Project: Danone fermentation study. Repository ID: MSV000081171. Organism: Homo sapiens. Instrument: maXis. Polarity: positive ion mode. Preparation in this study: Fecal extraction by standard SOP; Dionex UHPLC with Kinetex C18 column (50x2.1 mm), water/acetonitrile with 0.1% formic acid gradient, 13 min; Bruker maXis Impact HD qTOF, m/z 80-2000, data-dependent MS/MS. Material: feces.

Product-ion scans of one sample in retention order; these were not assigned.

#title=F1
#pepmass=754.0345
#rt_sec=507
m/z	Intensität (%)
81.0301	30
81.0687	31
117.0900	100
175.1347	55
233.1755	46
273.1891	71
389.2482	43
445.2797	41
447.2945	44
545.3712	35
563.3751	49
679.4529	46
737.4993	51
747.0257	37

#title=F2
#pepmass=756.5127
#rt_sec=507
m/z	Intensität (%)
87.0453	5
101.0957	4
115.0766	5
117.0911	5
175.1337	6
215.1444	8
233.1725	5
244.1710	4
273.1893	7
563.3683	5
621.4177	7
754.0340	22
754.5332	21
756.5123	100

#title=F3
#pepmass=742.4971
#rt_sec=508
m/z	Intensität (%)
81.0312	13
87.0452	16
99.0786	13
115.0748	19
117.0896	20
175.1329	42
185.1176	14
215.1438	13
233.1778	16
331.2141	15
467.3072	13
737.5027	17
740.0252	21
742.4989	100

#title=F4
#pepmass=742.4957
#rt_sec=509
m/z	Intensität (%)
81.0308	6
87.0456	12
115.0751	9
117.0921	10
175.1365	8
337.1048	7
447.2891	5
621.4130	6
679.4717	10
719.4931	11
737.5078	9
740.0307	9
740.5258	12
742.4977	100

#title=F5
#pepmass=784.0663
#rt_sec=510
m/z	Intensität (%)
117.0921	38
157.1223	19
175.1333	22
184.0757	38
186.1265	20
215.1494	17
255.1664	17
331.2304	28
453.2864	16
505.3413	17
621.4239	17
698.4485	36
780.5135	19
784.0625	100

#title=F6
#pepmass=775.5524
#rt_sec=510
m/z	Intensität (%)
117.0908	100
118.0966	15
175.1323	49
186.1252	43
215.1509	30
233.1778	20
291.2158	16
302.2086	20
337.1038	17
447.2980	20
505.3321	18
563.3770	18
621.4218	19
773.5650	21

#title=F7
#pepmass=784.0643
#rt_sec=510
m/z	Intensität (%)
117.0913	31
175.1323	13
184.0699	11
186.1243	14
215.1459	18
233.1756	15
244.1674	15
389.2515	17
447.2947	15
487.3229	10
563.3639	13
698.4535	10
782.0878	22
784.0639	100

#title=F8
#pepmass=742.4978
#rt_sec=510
m/z	Intensität (%)
87.0431	12
99.0805	7
115.0754	7
117.0901	6
175.1348	8
233.1767	7
447.2940	7
621.4198	7
679.4586	6
719.4976	9
738.5085	6
740.0147	11
740.5314	12
742.4946	100

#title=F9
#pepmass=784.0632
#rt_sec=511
m/z	Intensität (%)
117.0920	33
175.1329	19
186.1233	14
233.1731	16
244.1679	10
302.2089	12
331.2072	18
389.2502	20
429.2866	11
447.2946	14
505.3345	15
563.3766	21
679.4587	10
784.0655	100

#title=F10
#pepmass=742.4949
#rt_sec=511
m/z	Intensität (%)
101.0961	7
117.0930	24
157.1203	7
175.1309	7
233.1716	8
244.1700	10
258.1664	7
438.2848	7
496.3326	7
505.3474	7
563.3760	11
737.4988	9
740.0159	15
742.4936	100

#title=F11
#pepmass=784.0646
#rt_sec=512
m/z	Intensität (%)
117.0911	24
175.1331	30
186.1207	13
233.1753	9
244.1666	21
302.2122	12
447.2928	23
505.3413	12
563.3781	17
564.3780	11
621.4173	16
679.4601	10
776.0541	12
784.0654	100

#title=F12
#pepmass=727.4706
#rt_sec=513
m/z	Intensität (%)
87.0430	29
99.0817	7
108.0863	8
115.0746	15
117.0901	18
166.1297	7
175.1326	16
200.1187	8
203.1281	7
337.1074	12
704.9743	7
724.9970	45
725.4944	21
727.4724	100

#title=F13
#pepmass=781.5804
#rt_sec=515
m/z	Intensität (%)
117.0912	77
175.1317	72
233.1734	48
244.1661	54
273.1862	66
302.2129	58
389.2512	62
447.2954	100
505.3331	64
563.3763	65
621.4232	48
679.4673	58
737.4999	48
781.5856	62

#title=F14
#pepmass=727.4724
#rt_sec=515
m/z	Intensität (%)
87.0434	11
99.0815	6
108.0862	3
115.0742	2
117.0906	9
157.1207	3
175.1323	3
203.1255	4
229.1450	5
233.1757	4
258.1662	2
724.9970	25
725.4959	19
727.4745	100

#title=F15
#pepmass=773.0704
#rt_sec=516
m/z	Intensität (%)
115.0742	58
117.0908	100
157.1237	47
175.1330	92
186.1228	73
215.1474	78
244.1659	66
273.1891	79
302.2092	53
389.2521	67
447.2930	59
505.3362	48
563.3818	56
621.4183	50

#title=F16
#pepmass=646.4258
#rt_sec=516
m/z	Intensität (%)
157.1216	12
215.1655	7
272.0766	8
285.7726	8
335.3452	7
337.0486	9
337.1046	100
344.2504	8
553.2282	7
623.4192	9
643.6373	10
643.9508	20
644.4567	14
646.4333	90

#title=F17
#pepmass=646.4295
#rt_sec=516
m/z	Intensität (%)
81.0331	6
99.0790	10
157.1206	11
175.1325	9
215.1657	12
233.1735	5
235.1641	9
337.1027	100
365.1369	7
643.4888	5
643.6302	8
643.9494	10
644.4595	10
646.4253	80

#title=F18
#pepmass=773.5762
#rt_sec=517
m/z	Intensität (%)
99.0802	49
115.0752	50
117.0909	100
157.1203	41
175.1332	96
186.1248	87
215.1456	73
273.1866	59
389.2507	55
447.2946	47
563.3802	42
621.4165	46
771.5229	47
772.0176	46

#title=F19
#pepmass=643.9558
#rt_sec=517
m/z	Intensität (%)
99.0786	61
101.0941	34
157.1225	48
206.1370	33
233.1726	33
293.2000	33
337.1093	61
338.1035	49
623.4327	46
623.9321	43
640.4111	100
640.9053	51
641.3946	45
643.9498	96

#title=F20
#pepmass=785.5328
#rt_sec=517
m/z	Intensität (%)
115.0747	9
117.0911	19
175.1314	11
233.1757	7
244.1675	9
273.1876	11
447.2919	11
505.3380	7
621.4193	10
737.5087	8
775.5502	7
783.0535	17
783.5526	15
785.5336	100

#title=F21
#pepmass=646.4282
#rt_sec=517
m/z	Intensität (%)
81.0314	6
87.0422	6
99.0802	25
101.0696	8
157.1219	9
335.3458	17
337.1032	75
338.1083	12
517.3174	5
642.6345	11
643.6150	8
643.9493	19
644.4691	31
646.4259	100

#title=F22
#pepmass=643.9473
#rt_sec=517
m/z	Intensität (%)
99.0803	21
115.0760	22
117.0909	29
157.1224	24
215.1684	26
277.8378	17
287.1823	18
326.1938	17
337.1146	32
640.4109	100
640.9168	53
641.4177	42
641.9767	19
643.9440	71

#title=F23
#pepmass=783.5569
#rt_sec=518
m/z	Intensität (%)
115.0775	46
117.0900	80
175.1330	50
184.0709	45
186.1237	52
273.1893	69
389.2550	49
447.2932	62
505.3324	63
563.3769	65
679.4617	68
737.5079	62
775.5410	48
783.5582	100

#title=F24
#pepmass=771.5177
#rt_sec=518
m/z	Intensität (%)
115.0761	19
117.0922	18
157.1236	13
175.1332	20
215.1456	23
244.1665	16
273.1894	20
445.2762	11
447.2960	11
563.3785	14
748.5173	11
769.0449	23
769.5441	15
771.5176	100

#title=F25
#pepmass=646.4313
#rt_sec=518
m/z	Intensität (%)
99.0848	5
157.1217	4
206.1377	11
337.1053	73
338.1097	10
365.1299	8
389.2490	4
623.4485	4
623.9344	8
643.6261	6
643.9433	20
644.0755	4
644.4587	16
646.4263	100

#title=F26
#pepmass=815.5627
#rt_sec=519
m/z	Intensität (%)
81.0310	6
87.0432	5
99.0816	5
117.0879	8
175.1312	11
233.1754	5
306.2157	5
337.1009	11
389.2584	7
447.2926	6
467.3125	5
813.0991	13
813.5914	21
815.5643	100

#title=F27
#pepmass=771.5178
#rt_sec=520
m/z	Intensität (%)
101.0952	7
117.0899	11
157.1061	4
175.1315	5
186.1255	5
200.1219	4
233.1740	5
243.1584	5
258.1575	5
445.2785	5
749.0148	4
769.0394	22
769.5436	20
771.5190	100

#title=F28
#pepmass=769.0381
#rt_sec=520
m/z	Intensität (%)
87.0424	24
117.0899	49
582.3935	19
621.4243	19
679.4657	22
744.8339	21
748.5200	56
749.0110	33
765.5048	34
766.8410	22
766.9945	19
767.0538	23
767.4989	25
769.0445	100

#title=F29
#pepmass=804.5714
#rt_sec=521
m/z	Intensität (%)
99.0794	26
115.0766	21
117.0910	100
175.1317	83
186.1257	16
215.1433	49
233.1746	46
244.1677	32
273.1859	18
291.2176	29
302.2058	17
447.2874	19
487.3250	20
505.3360	17

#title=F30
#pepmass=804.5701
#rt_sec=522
m/z	Intensität (%)
99.0820	30
117.0907	100
157.1185	21
175.1317	64
186.1238	35
215.1475	69
233.1742	37
244.1662	36
273.1869	37
389.2536	22
447.2936	30
505.3341	24
621.4097	25
737.5099	23
